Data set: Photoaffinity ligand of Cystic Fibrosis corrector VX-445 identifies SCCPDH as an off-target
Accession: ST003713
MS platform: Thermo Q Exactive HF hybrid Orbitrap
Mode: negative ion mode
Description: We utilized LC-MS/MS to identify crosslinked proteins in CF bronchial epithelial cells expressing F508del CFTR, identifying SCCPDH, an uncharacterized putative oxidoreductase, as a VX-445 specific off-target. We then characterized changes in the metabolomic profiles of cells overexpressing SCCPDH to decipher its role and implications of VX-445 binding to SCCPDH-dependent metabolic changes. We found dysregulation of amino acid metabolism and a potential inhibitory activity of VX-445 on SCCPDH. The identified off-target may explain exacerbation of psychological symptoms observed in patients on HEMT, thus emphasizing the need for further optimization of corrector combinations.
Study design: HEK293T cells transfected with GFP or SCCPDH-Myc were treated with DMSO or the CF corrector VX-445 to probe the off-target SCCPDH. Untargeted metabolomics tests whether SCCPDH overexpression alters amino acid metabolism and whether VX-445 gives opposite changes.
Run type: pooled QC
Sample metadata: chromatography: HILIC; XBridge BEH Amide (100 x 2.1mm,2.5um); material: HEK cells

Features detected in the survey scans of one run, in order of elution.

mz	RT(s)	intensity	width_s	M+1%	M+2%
303.008	82	3.2e4	7	-	-
185.081	82	1.1e5	9	-	-
273.135	82	9.0e4	9	-	-
493.230	82	7.7e4	11	-	-
108.045	82	5.4e4	3	-	-
457.031	82	3.4e4	14	-	-
331.140	83	5.6e4	6	-	-
243.124	83	5.0e4	15	-	-
269.140	83	3.3e4	11	-	-
329.161	83	4.1e4	12	-	-
125.096	83	3.9e4	6	-	-
255.026	83	3.1e4	9	-	-
195.139	83	3.0e4	3	-	-
227.129	84	1.2e5	5	-	-
348.991	84	1.4e5	5	23	24
236.096	84	1.3e5	4	-	-
159.102	84	6.9e4	5	-	-
135.970	84	6.5e4	4	-	-
360.973	85	6.3e4	7	28	-
169.086	85	4.1e4	12	-	-
436.971	85	8.7e4	5	41	26
170.985	85	7.9e4	3	-	-
287.114	85	4.2e4	6	-	-
432.992	85	3.6e4	6	-	-
378.984	85	3.4e4	9	-	-
740.549	86	2.1e5	4	40	-
178.880	86	1.4e5	3	-	-
278.995	86	9.7e4	3	-	-
259.119	86	9.3e4	12	-	-
144.991	86	7.7e4	11	-	-
430.992	86	7.0e4	4	-	-
539.956	86	6.1e4	2	-	-
180.878	86	5.6e4	3	-	-
200.129	86	5.3e4	4	-	-
354.993	86	4.2e4	2	-	-
458.010	86	4.2e4	3	-	-
297.171	86	4.2e4	3	-	-
280.993	86	4.0e4	2	-	-
365.023	86	4.0e4	16	-	-
747.520	86	3.7e4	4	-	-
203.092	86	3.2e4	7	-	-
482.176	86	3.1e4	3	-	-
243.018	87	2.3e5	4	-	-
271.013	87	2.0e5	4	-	-
377.004	87	1.8e5	5	26	-
290.023	87	7.2e4	3	-	-
261.134	87	5.7e4	4	-	-
145.086	87	4.2e4	16	-	-
291.020	87	4.1e4	3	-	-
127.076	87	3.7e4	10	-	-
257.006	87	3.3e4	13	-	-
155.874	87	2.0e5	3	-	-
157.871	87	9.2e4	3	-	-
797.607	87	7.1e4	5	53	-
171.066	87	7.1e4	10	-	-
255.088	87	6.9e4	6	-	-
229.108	87	4.7e4	8	-	-
750.532	87	3.1e4	3	-	-
720.448	87	3.0e4	3	-	-
137.024	88	2.0e5	12	-	-
167.020	88	1.8e5	4	-	-
89.024	88	1.8e5	37	-	-
566.347	88	1.4e5	4	26	-
776.547	88	1.3e5	4	46	16
572.385	88	1.0e5	4	-	-
528.274	88	1.0e5	4	25	-
594.342	88	9.0e4	3	34	-
509.289	88	8.1e4	4	-	-
552.274	88	8.0e4	4	28	-
802.563	88	6.7e4	5	46	-
371.060	88	6.3e4	4	-	-
694.433	88	5.9e4	4	35	-
566.311	88	4.9e4	3	-	-
301.121	88	4.9e4	3	-	-
409.273	88	4.7e4	4	-	-
554.291	88	4.2e4	3	-	-
747.568	88	3.8e4	4	-	-
513.019	88	3.7e4	7	-	-
304.982	88	3.5e4	8	-	-
748.523	88	3.5e4	4	-	-
494.957	88	3.4e4	6	-	-
534.321	88	3.4e4	3	-	-
422.919	88	3.2e4	4	-	-
452.279	88	3.2e4	3	-	-
541.014	88	3.2e4	5	-	-
504.274	88	3.1e4	3	-	-
207.012	89	1.9e5	4	-	-
540.332	89	1.7e5	4	31	-
362.952	89	1.2e5	4	22	-
186.113	89	1.2e5	4	-	-
391.290	89	9.4e4	4	26	-
241.072	89	9.1e4	4	-	-
93.034	89	9.0e4	8	-	-
199.170	89	9.0e4	4	-	-
483.152	89	9.0e4	4	-	-
449.006	89	8.2e4	4	-	-
478.258	89	7.9e4	3	-	-
478.294	89	7.1e4	3	-	-
303.984	89	6.7e4	8	-	-
538.316	89	6.7e4	4	-	-
511.183	89	5.6e4	3	-	-
445.031	89	5.3e4	5	-	-
409.237	89	5.2e4	4	-	-
287.084	89	4.7e4	3	-	-
444.996	89	4.4e4	4	-	-
226.978	89	3.9e4	3	-	-
480.310	89	3.9e4	3	-	-
495.029	89	3.8e4	8	-	-
459.011	89	3.7e4	8	-	-
210.884	89	3.7e4	3	-	-
526.352	89	3.7e4	3	-	-
397.012	89	3.6e4	16	-	-
466.997	89	3.6e4	6	-	-
477.038	89	3.6e4	5	-	-
415.003	89	3.5e4	23	-	-
714.510	89	3.4e4	4	-	-
530.289	89	3.3e4	3	-	-
159.007	89	3.3e4	7	-	-
173.046	89	3.2e4	3	-	-
477.002	89	3.1e4	6	-	-
380.963	89	3.0e4	3	-	-
585.006	89	3.0e4	4	-	-
132.867	89	2.2e5	11	-	-
224.803	89	2.0e5	3	-	-
434.989	89	1.5e5	4	21	25
226.801	89	9.9e4	4	-	-
316.739	89	8.2e4	2	-	-
417.001	89	8.1e4	4	-	-
115.076	89	7.9e4	5	-	-
463.023	89	6.5e4	6	-	-
136.862	89	6.0e4	10	-	-
223.798	89	5.8e4	3	-	-
185.027	89	5.6e4	3	-	-
304.965	89	5.1e4	4	-	-
568.363	89	4.9e4	4	-	-
481.013	89	4.7e4	7	-	-
285.126	89	4.4e4	4	-	-
441.019	89	3.7e4	19	-	-
154.992	89	3.6e4	25	-	-
228.966	89	3.5e4	6	-	-
395.257	89	3.4e4	3	-	-
447.009	89	3.3e4	22	-	-
491.017	89	3.2e4	6	-	-
273.098	89	3.2e4	7	-	-
346.997	89	3.0e4	19	-	-
526.259	89	3.0e4	3	-	-
599.322	89	2.2e5	4	34	-
134.864	89	1.4e5	11	-	-
126.904	89	1.3e5	8	-	-
226.987	89	1.1e5	4	-	-
399.010	89	9.4e4	5	-	-
381.019	89	8.3e4	4	-	-
524.300	89	8.3e4	4	37	-
431.016	89	7.8e4	4	-	-
384.994	89	7.4e4	4	-	-
115.039	89	6.8e4	8	-	-
413.026	89	6.7e4	5	-	-
597.306	89	6.4e4	4	32	-
349.013	89	6.2e4	10	-	-
427.004	89	5.2e4	5	-	-
394.998	89	4.4e4	4	-	-
568.327	89	4.2e4	4	-	-
123.901	89	4.1e4	4	-	-
411.009	89	3.7e4	19	-	-
409.014	89	3.7e4	6	-	-
412.989	89	3.2e4	6	-	-
362.992	89	3.2e4	7	-	-
307.112	90	1.1e5	3	16	-
367.003	90	9.4e4	6	-	-
171.012	90	7.6e4	4	-	-
334.998	90	6.4e4	6	-	-
199.007	90	4.9e4	4	-	-
365.006	90	3.8e4	20	-	-
363.028	90	3.5e4	19	-	-
382.997	90	3.4e4	21	-	-
522.284	90	3.4e4	4	-	-
165.019	91	1.4e5	13	-	-
96.970	91	3.2e4	16	-	-
121.029	91	5.5e4	13	-	-
127.001	91	3.2e4	10	-	-
201.077	93	7.4e4	18	-	-
160.841	94	5.1e4	6	-	-
115.920	94	3.0e4	15	-	-
162.839	94	5.0e4	6	-	-
106.041	95	6.1e4	2	-	-
143.071	95	9.2e4	8	10	-
101.061	96	3.0e4	6	-	-
157.050	96	4.3e4	7	-	-
106.041	97	1.3e5	1	-	-
241.989	99	3.1e4	4	-	-
117.055	99	2.3e5	4	5	-
303.007	99	3.2e4	34	-	-
101.024	100	1.8e5	5	-	-
106.041	100	1.8e5	1	-	-
337.029	100	4.1e4	23	-	-
131.071	101	1.8e5	8	-	-
245.103	101	1.7e5	5	-	-
830.594	102	6.6e4	11	-	-
162.998	102	3.3e4	18	-	-
164.035	102	7.7e4	6	-	-
172.097	102	3.8e4	4	-	-
804.578	102	1.7e5	11	51	15
716.525	102	6.7e4	7	38	-
797.607	102	6.0e4	10	50	-
742.541	102	5.7e4	9	54	-
519.028	102	3.0e4	15	-	-
323.014	103	7.2e4	53	-	-
419.032	103	3.6e4	21	-	-
71.014	103	6.4e4	5	-	-
469.030	103	3.8e4	42	-	-
831.598	103	3.8e4	9	53	-
467.015	103	3.0e4	27	-	-
700.530	103	3.0e4	9	-	-
255.026	103	3.0e4	18	-	-
73.029	103	9.6e4	3	-	-
144.923	103	3.1e4	20	-	-
243.078	103	4.1e4	10	-	-
351.009	104	5.3e4	41	-	-
368.999	104	5.1e4	42	-	-
231.081	104	4.6e4	4	-	-
243.087	104	3.2e4	5	-	-
83.025	105	1.7e5	3	-	-
187.061	105	1.6e5	5	-	-
129.019	105	1.1e5	6	-	-
87.045	105	7.1e4	5	-	-
199.007	105	5.9e4	4	-	-
387.027	105	4.9e4	46	-	-
418.997	105	4.7e4	12	-	-
203.092	105	4.1e4	5	-	-
273.098	105	3.8e4	6	-	-
125.060	105	3.6e4	5	-	-
164.996	105	3.2e4	19	-	-
231.087	105	4.6e4	5	-	-
283.001	105	3.8e4	43	-	-
219.087	105	3.5e4	5	-	-
281.070	106	1.0e5	6	-	-
553.214	106	9.0e4	4	35	-
503.195	106	8.9e4	4	28	-
146.057	106	8.4e4	6	-	-
747.568	106	7.4e4	5	46	-
283.067	106	4.0e4	5	-	-
229.072	106	3.8e4	7	-	-
782.640	106	3.8e4	4	-	-
197.093	106	3.6e4	6	-	-
344.999	106	3.1e4	14	-	-
302.984	106	1.2e5	5	23	-
171.012	106	1.1e5	4	-	-
513.176	106	1.0e5	5	35	-
345.018	106	9.5e4	6	-	-
506.289	106	7.4e4	4	-	-
202.087	106	7.2e4	4	-	-
285.001	106	6.4e4	7	-	-
317.007	106	6.0e4	21	-	-
432.027	106	5.3e4	5	-	-
567.097	106	5.0e4	3	35	-
391.023	106	4.0e4	6	-	-
246.082	106	4.0e4	4	-	-
356.972	106	3.9e4	5	-	-
142.992	106	3.5e4	13	-	-
186.998	106	3.5e4	20	-	-
211.106	106	3.4e4	5	-	-
528.274	106	3.2e4	3	-	-
526.166	106	3.0e4	4	-	-
791.216	107	4.6e4	3	56	70
99.045	107	4.0e4	6	-	-
331.022	107	3.8e4	9	-	-
417.018	107	3.5e4	23	-	-
759.278	107	3.3e4	4	-	-
84.951	107	3.9e4	5	-	-
483.009	107	3.7e4	28	-	-
180.033	107	3.5e4	5	-	-
252.994	107	3.4e4	7	-	-
331.003	107	3.3e4	19	-	-
106.041	107	1.2e5	1	-	-
187.941	107	1.0e5	10	-	-
82.954	107	9.5e4	6	-	-
267.010	107	4.7e4	8	-	-
153.981	107	3.8e4	7	-	-
246.043	107	3.6e4	2	-	-
313.081	107	9.6e4	7	-	-
124.991	107	4.0e4	6	-	-
286.996	107	3.8e4	38	-	-
269.005	107	3.1e4	11	-	-
473.005	107	3.1e4	43	-	-
115.003	107	1.0e5	8	-	-
415.021	107	3.7e4	34	-	-
433.030	107	3.2e4	5	-	-
117.055	108	1.9e5	2	-	-
267.076	108	5.0e4	7	-	-
299.016	108	4.3e4	11	-	-
232.932	108	3.5e4	10	-	-
271.001	108	3.1e4	26	-	-
324.993	108	3.7e4	45	-	-
301.012	108	3.3e4	29	-	-
545.026	108	3.0e4	7	-	-
226.987	108	9.4e4	7	-	-
375.156	108	3.9e4	7	-	-
415.101	108	3.8e4	5	-	-
106.041	108	1.5e5	1	-	-
438.168	108	7.5e4	3	-	-
421.012	109	3.6e4	61	-	-
280.974	109	4.0e4	6	-	-
89.024	109	1.6e5	7	-	-
193.070	110	8.1e4	4	-	-
170.045	110	3.9e4	4	-	-
204.981	110	3.4e4	7	-	-
150.988	111	6.5e4	13	-	-
144.066	111	5.6e4	5	-	-
342.088	111	5.6e4	10	-	-
160.841	111	3.9e4	3	-	-
162.839	111	3.6e4	3	-	-
189.076	111	3.4e4	5	-	-
168.999	112	1.9e5	14	-	-
215.005	112	1.3e5	14	-	-
106.041	112	1.2e5	1	-	-
189.858	112	6.9e4	2	-	-
141.867	112	4.3e4	3	-	-
231.995	112	3.1e4	7	-	-
187.861	113	1.1e5	2	-	-
197.808	113	4.9e4	3	-	-
173.045	113	4.5e4	6	-	-
195.810	113	3.3e4	3	-	-
233.934	115	7.0e4	6	-	-
201.997	115	5.3e4	6	-	-
99.009	115	1.8e5	4	-	-
158.082	115	1.2e5	5	-	-
236.093	115	1.0e5	8	13	-
298.930	115	7.0e4	7	-	-
106.040	115	2.2e5	3	-	-
178.050	115	7.4e4	7	-	-
216.944	115	5.6e4	5	-	-
171.066	116	1.7e5	5	-	-
127.076	116	6.7e4	4	-	-
195.953	116	4.6e4	10	-	-
497.168	117	5.8e4	25	-	-
159.886	117	5.6e4	10	-	-
146.987	117	4.5e4	34	-	-
89.024	117	1.7e5	3	-	-
300.926	117	4.0e4	5	-	-
165.019	118	8.8e4	5	-	-
116.995	118	5.0e4	4	-	-
93.046	118	1.7e5	5	-	-
246.895	118	1.1e5	10	-	-
89.024	118	2.3e5	3	-	-
193.910	118	4.6e4	9	-	-
295.922	118	3.0e4	5	-	-
106.041	118	7.4e4	1	-	-
149.912	118	5.4e4	11	-	-
186.905	118	4.0e4	7	-	-
110.975	119	2.2e5	5	-	-
244.897	119	1.9e5	10	-	-
161.913	119	8.4e4	8	-	-
213.916	119	8.3e4	10	-	-
197.906	119	4.8e4	10	-	-
316.921	119	3.5e4	11	-	-
247.899	119	5.7e4	9	-	-
200.998	119	3.4e4	41	-	-
248.922	119	1.3e5	12	-	-
245.903	119	1.5e5	10	-	-
209.949	119	4.3e4	8	-	-
265.912	119	3.6e4	10	-	-
134.894	119	3.2e4	12	-	-
115.920	120	3.3e4	12	-	-
347.902	120	3.0e4	7	-	-
242.900	120	8.1e4	10	-	-
336.879	120	3.2e4	7	-	-
106.041	120	1.8e5	2	-	-
590.381	120	4.9e4	11	-	-
310.967	120	3.6e4	7	-	-
161.884	120	3.4e4	10	-	-
249.892	121	1.1e5	10	-	-
231.943	121	5.3e4	11	-	-
89.024	121	1.9e5	3	-	-
212.884	123	3.6e4	7	-	-
216.877	123	1.5e5	14	-	-
90.010	123	3.5e4	15	-	-
170.884	123	3.3e4	14	-	-
124.890	124	3.5e4	8	-	-
89.024	124	1.7e5	8	-	-
122.893	124	9.6e4	14	-	-
168.886	125	9.8e4	14	-	-
333.092	125	3.6e4	13	-	-
400.014	126	5.4e4	3	-	-
106.041	126	1.6e5	2	-	-
187.861	126	7.0e4	6	-	-
398.014	126	3.6e4	3	-	-
141.867	126	3.0e4	6	-	-
188.092	127	1.5e5	6	-	-
197.808	127	4.7e4	4	-	-
195.811	127	3.4e4	4	-	-
303.081	127	6.7e4	3	-	-
307.096	127	4.4e4	3	-	-
189.858	127	4.6e4	6	-	-
370.995	127	3.6e4	7	-	-
152.116	127	3.5e4	6	-	-
106.040	128	1.2e5	1	-	-
332.097	128	3.2e4	3	-	-
181.050	128	9.6e4	12	-	-
88.040	128	4.4e4	6	-	-
437.214	128	1.1e5	3	19	-
